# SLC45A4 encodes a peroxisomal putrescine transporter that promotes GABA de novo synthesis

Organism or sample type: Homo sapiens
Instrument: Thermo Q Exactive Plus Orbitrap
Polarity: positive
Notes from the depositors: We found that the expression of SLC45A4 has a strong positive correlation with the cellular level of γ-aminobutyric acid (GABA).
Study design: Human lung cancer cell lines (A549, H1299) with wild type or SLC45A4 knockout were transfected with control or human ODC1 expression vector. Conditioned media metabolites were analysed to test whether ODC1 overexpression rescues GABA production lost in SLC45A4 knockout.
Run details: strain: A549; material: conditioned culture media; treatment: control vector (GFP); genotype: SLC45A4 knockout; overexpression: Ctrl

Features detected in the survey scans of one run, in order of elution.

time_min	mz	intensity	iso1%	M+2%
1.99	328.212	1.2e5	-	-
1.99	736.432	1.2e5	-	-
1.99	675.440	1.2e5	74	-
1.99	437.291	1.2e5	48	-
1.99	636.417	1.1e5	-	-
1.99	207.144	1.1e5	-	-
1.99	415.278	1.1e5	45	-
1.99	155.118	1.1e5	-	-
1.99	349.122	1.0e5	-	-
1.99	201.196	1.0e5	-	-
1.99	327.201	9.8e4	-	-
1.99	305.158	9.5e4	-	-
1.99	785.505	8.9e4	80	-
1.99	653.424	8.9e4	79	-
1.99	168.102	8.1e4	-	-
1.99	423.275	8.1e4	-	-
1.99	680.443	8.0e4	-	-
1.99	227.175	8.0e4	-	-
1.99	201.976	7.8e4	-	-
1.99	446.260	7.7e4	-	-
1.99	235.118	7.1e4	-	-
1.99	481.317	6.8e4	-	-
1.99	443.774	6.2e4	-	-
1.99	372.259	6.0e4	-	-
1.99	84.056	5.9e4	-	-
1.99	141.102	5.3e4	-	-
1.99	263.121	4.9e4	-	-
1.99	126.092	4.9e4	-	-
1.99	138.066	4.8e4	-	-
1.99	301.285	4.8e4	-	-
1.99	88.040	4.7e4	-	-
1.99	241.095	4.6e4	-	-
2.00	261.131	2.1e5	-	-
2.00	230.079	2.0e5	-	-
2.00	472.276	1.9e5	-	-
2.00	421.260	1.5e5	47	-
2.00	719.466	1.2e5	85	-
2.00	401.262	1.1e5	-	-
2.00	126.066	1.0e5	-	-
2.00	296.171	1.0e5	-	-
2.00	393.265	1.0e5	-	-
2.00	763.994	8.3e4	-	-
2.00	368.254	7.9e4	-	-
2.00	357.087	7.7e4	-	-
2.00	384.223	7.7e4	-	-
2.00	325.121	6.8e4	-	-
2.00	445.288	6.5e4	-	-
2.00	740.465	6.5e4	-	-
2.00	780.458	6.3e4	-	-
2.00	146.060	5.8e4	-	-
2.00	379.750	5.8e4	-	-
2.00	467.300	5.7e4	-	-
2.00	487.299	5.5e4	-	-
2.00	503.329	5.0e4	-	-
2.00	135.067	4.6e4	-	-
2.00	241.116	3.8e4	-	-
2.00	692.406	1.8e5	32	-
2.00	209.103	1.7e5	-	-
2.00	182.081	1.1e5	-	-
2.00	150.055	1.1e5	-	-
2.00	340.197	6.2e4	-	-
2.00	332.183	6.1e4	-	-
2.00	168.138	5.2e4	-	-
2.00	182.139	4.6e4	-	-
2.01	133.086	1.6e5	-	-
2.01	184.003	1.2e5	-	-
2.01	443.272	1.1e5	-	-
2.01	172.058	9.2e4	-	-
2.01	347.083	7.9e4	-	-
2.01	439.265	5.6e4	-	-
2.01	353.091	5.2e4	-	-
2.01	240.181	5.0e4	-	-
2.01	518.319	4.4e4	-	-
2.02	225.030	1.1e5	-	-
2.02	275.110	8.8e4	-	-
2.03	226.180	1.8e5	-	-
2.03	163.100	6.3e4	-	-
2.03	107.967	2.2e5	-	-
2.03	185.165	7.1e4	-	-
2.03	266.173	5.6e4	-	-
2.03	177.038	5.5e4	-	-
2.05	169.126	6.7e4	-	-
2.05	244.191	1.4e5	-	-
2.05	325.102	4.9e4	-	-
2.06	298.186	7.6e4	-	-
2.07	182.032	1.6e5	-	-
2.07	203.223	6.7e4	-	-
2.07	146.081	4.2e4	-	-
2.09	166.052	9.2e4	-	-
2.10	219.110	6.0e4	-	-
2.12	146.165	1.1e5	-	-
2.13	556.910	2.0e5	35	-
2.13	595.935	1.4e5	-	-
2.13	553.913	1.3e5	-	-
2.13	619.882	1.2e5	-	-
2.13	539.883	5.1e4	-	-
2.14	241.050	2.2e5	-	-
2.14	253.044	8.3e4	-	-
2.14	124.024	4.1e4	-	-
2.14	392.288	4.0e4	-	-
2.15	185.021	5.4e4	-	-
2.16	159.970	5.0e4	-	-
2.18	158.013	5.9e4	-	-
2.18	222.005	1.8e5	-	-
2.18	115.123	1.0e5	-	-
2.18	184.057	5.1e4	-	-
2.18	354.264	4.2e4	-	-
2.19	199.039	9.3e4	-	-
2.19	239.089	6.2e4	-	-
2.19	166.055	4.1e4	-	-
2.19	535.883	2.4e5	-	-
2.19	576.910	1.8e5	-	-
2.19	588.959	1.5e5	-	-
2.19	550.915	5.6e4	-	-
2.19	567.942	5.3e4	-	-
2.19	612.941	5.3e4	-	-
2.19	478.859	5.1e4	-	-
2.20	225.072	6.6e4	-	-
2.20	540.890	5.7e4	-	-
2.21	262.982	4.5e4	-	-
2.22	628.884	1.4e5	-	-
2.22	563.347	4.9e4	-	-
2.23	606.370	2.2e5	60	-
2.23	562.343	2.2e5	54	-
2.23	518.317	1.7e5	-	-
2.23	651.399	5.1e4	-	-
2.23	140.068	4.5e4	-	-
2.23	496.304	1.1e5	48	-
2.24	540.331	1.7e5	57	-
2.24	585.360	5.4e4	-	-
2.25	672.910	1.0e5	-	-
2.27	584.357	2.5e5	62	-
2.27	650.396	2.3e5	56	-
2.27	672.409	1.6e5	28	-
2.27	607.373	6.9e4	-	-
2.27	180.978	6.5e4	-	-
2.27	612.941	6.0e4	-	-
2.27	738.448	5.5e4	75	-
2.27	550.915	5.1e4	-	-
2.27	760.460	4.2e4	-	-
2.28	628.382	2.2e5	27	-
2.28	694.422	1.3e5	70	-
2.28	474.291	8.2e4	51	-
2.28	716.435	8.2e4	-	-
2.28	518.819	7.3e4	-	-
2.28	183.062	4.8e4	-	-
2.28	452.278	4.4e4	-	-
2.32	167.093	1.5e5	-	-
2.32	134.060	5.2e4	-	-
2.33	716.937	6.0e4	-	-
2.34	162.907	9.6e4	-	-
2.34	200.034	9.2e4	-	-
2.37	197.968	4.9e4	-	-
2.38	214.988	2.3e5	-	-
2.38	576.910	2.2e5	-	-
2.38	588.959	1.7e5	-	-
2.38	619.882	1.5e5	-	-
2.38	595.935	1.4e5	-	-
2.38	256.014	9.4e4	-	-
2.38	540.890	7.5e4	-	-
2.38	550.915	6.9e4	-	-
2.38	612.941	6.4e4	-	-
2.38	478.859	5.8e4	-	-
2.38	567.942	5.0e4	-	-
2.38	184.046	5.2e4	-	-
2.42	128.954	4.9e4	-	-
2.42	553.913	2.1e5	-	-
2.42	595.935	1.6e5	-	-
2.42	615.941	9.6e4	-	-
2.42	598.914	9.2e4	-	-
2.42	210.019	4.2e4	-	-
2.42	168.138	4.0e4	-	-
2.44	338.108	4.1e4	-	-
2.47	89.054	5.4e4	-	-
2.48	127.123	4.4e4	-	-
2.50	133.983	1.2e5	-	-
2.50	167.082	7.5e4	-	-
2.51	169.069	5.3e4	-	-
2.52	227.991	5.2e4	-	-
2.53	576.910	1.9e5	-	-
2.53	619.882	1.5e5	-	-
2.53	588.959	1.5e5	-	-
2.53	595.935	1.4e5	-	-
2.53	612.941	7.1e4	-	-
2.53	550.915	6.8e4	-	-
2.53	540.890	6.0e4	-	-
2.53	248.170	5.6e4	-	-
2.53	150.055	2.0e5	-	-
2.54	101.108	5.6e4	-	-
2.60	576.910	2.3e5	-	-
2.60	595.934	1.7e5	-	-
2.60	619.882	1.7e5	-	-
2.60	588.959	1.6e5	-	-
2.60	550.915	6.5e4	-	-
2.60	188.092	3.9e4	-	-
2.60	179.118	4.0e4	-	-
2.62	341.252	4.3e4	-	-
2.62	403.101	3.9e4	-	-
2.63	335.181	4.7e4	-	-
2.66	119.086	5.1e4	-	-
2.66	175.058	4.0e4	-	-
2.67	243.083	4.7e4	-	-
2.70	399.178	4.1e4	-	-
2.71	258.030	5.1e4	-	-
2.72	266.121	5.8e4	-	-
2.72	121.065	5.3e4	-	-
2.73	268.104	7.9e4	-	-
2.73	393.298	4.1e4	-	-
2.73	204.102	9.2e4	-	-
2.74	576.910	1.8e5	-	-
2.74	595.935	1.3e5	-	-
2.74	555.890	6.8e4	-	-
2.77	176.139	1.6e5	-	-
2.77	239.978	5.4e4	-	-
2.79	256.014	1.0e5	-	-
2.79	612.941	8.6e4	-	-
2.79	567.942	7.0e4	-	-
2.79	586.964	4.9e4	-	-
2.80	619.882	2.5e5	18	-
2.80	550.915	1.1e5	-	-
2.80	573.911	9.1e4	-	-
2.80	540.890	8.0e4	-	-
2.80	668.822	7.4e4	-	-
2.80	577.872	6.5e4	-	-
2.80	478.860	6.4e4	-	-
2.80	495.868	6.0e4	-	-
2.80	512.895	5.5e4	-	-
2.80	593.938	5.5e4	-	-
2.80	556.886	4.4e4	-	-
2.80	175.001	2.0e5	-	-
2.82	528.180	6.4e4	-	-
2.86	588.959	1.7e5	-	-
2.86	595.934	1.6e5	-	-
2.86	176.997	8.1e4	-	-
2.86	540.890	5.0e4	-	-
2.86	545.207	4.2e4	-	-
2.86	536.886	3.9e4	-	-
2.86	478.860	5.3e4	-	-
2.88	158.097	4.1e4	-	-
2.91	612.941	5.8e4	-	-
2.91	580.909	5.4e4	-	-
2.91	540.890	5.3e4	-	-
2.92	301.056	4.9e4	-	-
2.93	121.040	5.5e4	-	-
2.94	192.123	3.9e4	-	-
2.97	588.959	1.5e5	-	-
2.97	595.935	1.4e5	-	-
2.97	580.910	5.0e4	-	-
2.97	488.395	4.5e4	-	-
3.02	555.890	4.1e4	-	-
3.03	615.941	4.1e4	-	-
3.04	246.170	7.9e4	-	-
3.09	538.881	2.2e5	24	26
3.09	588.959	1.3e5	-	-
3.09	595.935	8.6e4	-	-
3.09	612.941	4.8e4	-	-
3.09	550.915	4.4e4	-	-
3.09	478.860	4.4e4	-	-
3.10	163.983	4.2e4	-	-
3.10	366.139	3.9e4	-	-
3.11	197.961	3.9e4	-	-
3.11	216.940	4.6e4	-	-
3.12	168.088	9.6e4	-	-
3.12	214.943	6.1e4	-	-
3.12	406.280	4.7e4	-	-
3.13	129.077	2.2e5	-	-
3.13	187.058	5.3e4	-	-
3.13	126.066	4.0e4	-	-
3.15	144.040	2.0e5	-	-
3.15	221.078	1.4e5	-	-
3.15	198.062	5.7e4	-	-
3.15	115.062	4.3e4	-	-
3.15	249.073	1.4e5	-	-
3.15	198.011	1.3e5	-	-
3.15	156.984	1.1e5	-	-
3.15	241.094	5.9e4	-	-
3.15	714.028	3.9e4	-	-
3.16	535.883	1.9e5	-	-
3.16	597.913	1.7e5	-	-
3.16	614.939	1.5e5	-	-
3.16	576.910	1.4e5	-	-
3.16	588.959	1.2e5	-	-
3.16	595.934	9.4e4	-	-
3.16	158.056	8.4e4	-	-
3.16	256.263	4.9e4	-	-
3.16	223.046	4.7e4	-	-
3.16	141.066	4.1e4	-	-
3.16	95.024	4.1e4	-	-
3.16	528.180	3.8e4	-	-
3.16	222.113	4.2e4	-	-
3.17	168.961	4.4e4	-	-
3.21	338.050	1.6e5	-	-
3.21	252.171	4.8e4	-	-
3.21	305.157	3.9e4	-	-
3.22	714.064	1.0e5	-	-
3.22	342.044	5.3e4	-	-
3.22	393.050	4.0e4	-	-
3.22	535.883	1.2e5	-	-
3.22	597.913	1.0e5	-	-
3.22	707.076	9.3e4	-	-
3.22	588.959	9.2e4	-	-
3.22	576.910	9.0e4	-	-
3.22	446.054	8.3e4	-	-
3.22	444.057	7.4e4	-	-
3.22	551.062	5.7e4	-	-
3.22	499.057	5.2e4	-	-
3.22	710.071	4.8e4	-	-
3.22	448.051	4.7e4	-	-
3.22	177.044	4.1e4	-	-
3.25	719.058	1.6e5	-	-
3.25	340.047	1.2e5	-	-
3.25	336.053	8.0e4	-	-
3.25	553.059	7.1e4	-	-
3.25	721.055	5.6e4	-	-
3.26	716.061	7.2e4	-	-
3.26	554.057	6.3e4	-	-
3.28	552.060	7.2e4	-	-
3.28	194.147	4.5e4	-	-
3.29	555.056	4.2e4	-	-
3.30	179.041	4.6e4	-	-
3.32	215.983	6.0e4	-	-
3.34	209.138	4.2e4	-	-
3.34	191.091	3.8e4	-	-
3.36	174.957	4.9e4	-	-
3.36	341.252	4.2e4	-	-
3.38	284.295	4.4e4	-	-
3.39	556.910	1.6e5	-	-
3.39	576.911	1.4e5	-	-
3.39	553.913	1.2e5	-	-
3.39	251.041	5.3e4	-	-
3.39	253.128	3.8e4	-	-
3.40	138.030	2.1e5	-	-
3.40	232.047	7.4e4	-	-
3.41	141.041	1.6e5	-	-
3.41	210.080	9.6e4	-	-
3.41	158.067	3.9e4	-	-
3.42	183.051	9.5e4	-	-
3.42	250.057	8.9e4	-	-
3.42	118.061	5.0e4	-	-
3.42	184.035	4.5e4	-	-
3.43	222.062	6.0e4	-	-
3.43	214.036	5.4e4	-	-
3.43	722.016	4.1e4	-	-
3.43	143.056	9.3e4	-	-
3.43	113.035	6.9e4	-	-
3.44	156.040	1.5e5	-	-
3.44	718.022	9.3e4	-	-
3.44	182.067	8.4e4	-	-
3.44	720.019	7.6e4	-	-
3.44	203.068	2.0e5	-	-
3.44	116.046	8.6e4	-	-
3.44	113.046	7.6e4	-	-
3.44	228.196	4.8e4	-	-
3.44	220.118	4.2e4	-	-
3.44	153.091	4.0e4	-	-
3.45	104.071	7.0e4	-	-
3.45	140.045	6.8e4	-	-
3.45	156.088	5.3e4	-	-
3.45	130.065	4.2e4	-	-
3.45	188.128	7.1e4	-	-
3.45	156.102	3.9e4	-	-
3.46	344.207	4.2e4	-	-
3.46	130.061	3.9e4	-	-
3.47	274.201	1.0e5	-	-
3.47	297.217	1.0e5	-	-
3.47	716.025	7.4e4	-	-
3.47	243.064	4.5e4	-	-
3.47	172.097	4.5e4	-	-
3.47	185.129	4.2e4	-	-
3.47	714.027	4.2e4	-	-
3.47	170.118	1.2e5	-	-
3.47	209.987	5.3e4	-	-
3.47	207.018	4.4e4	-	-
3.47	155.076	4.0e4	-	-
3.48	129.077	2.2e5	-	-
3.48	200.128	9.0e4	-	-
3.48	111.067	5.2e4	-	-
3.48	146.081	4.2e4	-	-
3.48	219.110	4.0e4	-	-
3.48	173.916	3.9e4	-	-
3.48	199.073	4.2e4	-	-
3.49	231.084	1.1e5	-	-
3.49	214.943	5.6e4	-	-
3.49	126.066	4.4e4	-	-
3.49	392.265	4.3e4	-	-
3.49	278.211	3.9e4	-	-
3.49	184.133	3.9e4	-	-
3.50	323.197	4.2e4	-	-
3.50	216.940	4.0e4	-	-
3.50	474.291	3.9e4	-	-
3.50	243.083	4.9e4	-	-
3.50	194.997	3.9e4	-	-
3.51	80.948	2.0e5	-	-
3.52	157.076	5.9e4	-	-
3.52	555.890	6.7e4	-	-
3.52	557.915	5.3e4	-	-
3.52	197.961	4.2e4	-	-
3.52	282.118	3.9e4	-	-
3.53	463.276	2.1e5	-	-
3.54	82.946	7.4e4	-	-
